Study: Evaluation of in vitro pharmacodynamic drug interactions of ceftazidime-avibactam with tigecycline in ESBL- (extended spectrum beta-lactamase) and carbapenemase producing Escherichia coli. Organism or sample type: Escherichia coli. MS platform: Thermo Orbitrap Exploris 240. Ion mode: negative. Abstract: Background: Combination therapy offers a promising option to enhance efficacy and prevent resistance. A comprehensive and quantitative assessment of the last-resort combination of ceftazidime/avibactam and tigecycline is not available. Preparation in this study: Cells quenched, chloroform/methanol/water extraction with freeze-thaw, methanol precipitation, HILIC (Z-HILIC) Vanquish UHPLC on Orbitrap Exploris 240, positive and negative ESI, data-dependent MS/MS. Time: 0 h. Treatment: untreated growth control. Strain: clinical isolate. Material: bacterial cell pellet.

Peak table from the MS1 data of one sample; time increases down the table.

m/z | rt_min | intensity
108.0568 | 19.33 | 9.2e4
149.0470 | 19.33 | 9.0e4
121.0409 | 19.33 | 8.1e4
61.0181 | 19.36 | 2.1e6
65.0146 | 19.41 | 1.1e6
107.0364 | 19.41 | 4.4e5
171.0678 | 19.41 | 3.9e5
132.0568 | 19.41 | 3.9e5
145.0521 | 19.41 | 3.6e5
157.0521 | 19.41 | 2.8e5
163.0627 | 19.41 | 2.6e5
186.0787 | 19.41 | 2.6e5
159.0678 | 19.41 | 2.3e5
198.0787 | 19.41 | 1.9e5
131.0365 | 19.41 | 1.8e5
105.0459 | 19.41 | 1.7e5
121.0521 | 19.41 | 1.6e5
147.0678 | 19.41 | 1.5e5
150.0674 | 19.41 | 1.5e5
173.0835 | 19.41 | 1.4e5
171.8320 | 19.41 | 1.2e5
144.0569 | 19.41 | 1.1e5
134.0725 | 19.41 | 9.5e4
116.0256 | 19.41 | 8.9e4
146.0725 | 19.41 | 7.9e4
187.0627 | 19.42 | 7.7e4
106.0411 | 19.44 | 2.1e6
172.0631 | 19.44 | 1.6e5
213.0896 | 19.44 | 1.5e5
225.0896 | 19.44 | 1.4e5
212.0943 | 19.44 | 1.3e5
210.0787 | 19.44 | 1.2e5
200.0943 | 19.44 | 1.2e5
185.0835 | 19.44 | 1.1e5
183.0678 | 19.44 | 1.1e5
190.0736 | 19.44 | 1.0e5
202.0737 | 19.44 | 9.1e4
216.0892 | 19.44 | 7.8e4
196.0630 | 19.44 | 7.6e4
239.1052 | 19.44 | 7.2e4
171.8319 | 19.47 | 1.3e5
131.0364 | 19.50 | 9.5e4
85.0296 | 19.51 | 2.2e5
65.0146 | 19.55 | 1.8e6
83.0252 | 19.55 | 1.7e6
109.0408 | 19.55 | 9.0e5
107.0364 | 19.55 | 6.8e5
145.0522 | 19.55 | 6.6e5
132.0569 | 19.55 | 5.2e5
92.0255 | 19.55 | 3.9e5
133.0522 | 19.55 | 3.2e5
118.0412 | 19.55 | 2.8e5
157.0522 | 19.55 | 2.8e5
186.0788 | 19.55 | 2.6e5
159.0679 | 19.55 | 2.6e5
163.0628 | 19.55 | 2.5e5
105.0460 | 19.55 | 2.3e5
121.0521 | 19.55 | 2.1e5
65.9986 | 19.55 | 2.1e5
82.0299 | 19.55 | 2.1e5
136.0518 | 19.55 | 2.0e5
67.0302 | 19.55 | 1.9e5
110.0361 | 19.55 | 1.9e5
66.0098 | 19.55 | 1.9e5
147.0678 | 19.55 | 1.8e5
82.0411 | 19.55 | 1.7e5
134.0362 | 19.55 | 1.7e5
122.0362 | 19.55 | 1.7e5
138.0675 | 19.55 | 1.5e5
104.0256 | 19.55 | 1.4e5
95.0252 | 19.55 | 1.4e5
198.0787 | 19.55 | 1.3e5
107.0252 | 19.55 | 1.3e5
90.0099 | 19.55 | 1.3e5
172.0631 | 19.55 | 1.3e5
175.0628 | 19.55 | 1.2e5
96.0568 | 19.55 | 1.2e5
134.0725 | 19.55 | 1.1e5
146.0726 | 19.55 | 1.1e5
108.0205 | 19.55 | 1.0e5
225.0896 | 19.55 | 9.7e4
81.0459 | 19.55 | 9.1e4
189.0784 | 19.55 | 9.0e4
210.0787 | 19.55 | 7.9e4
79.0303 | 19.55 | 7.6e4
61.0181 | 19.58 | 1.8e6
91.0303 | 19.58 | 8.6e5
124.0518 | 19.58 | 4.6e5
130.0412 | 19.58 | 4.3e5
120.0569 | 19.58 | 3.6e5
131.0365 | 19.58 | 3.2e5
148.0518 | 19.58 | 2.3e5
123.0566 | 19.58 | 2.3e5
97.0408 | 19.58 | 1.9e5
150.0675 | 19.58 | 1.8e5
144.0569 | 19.58 | 1.8e5
116.0256 | 19.58 | 1.6e5
108.0568 | 19.58 | 9.3e4
149.0471 | 19.58 | 8.6e4
171.8320 | 19.59 | 1.4e5
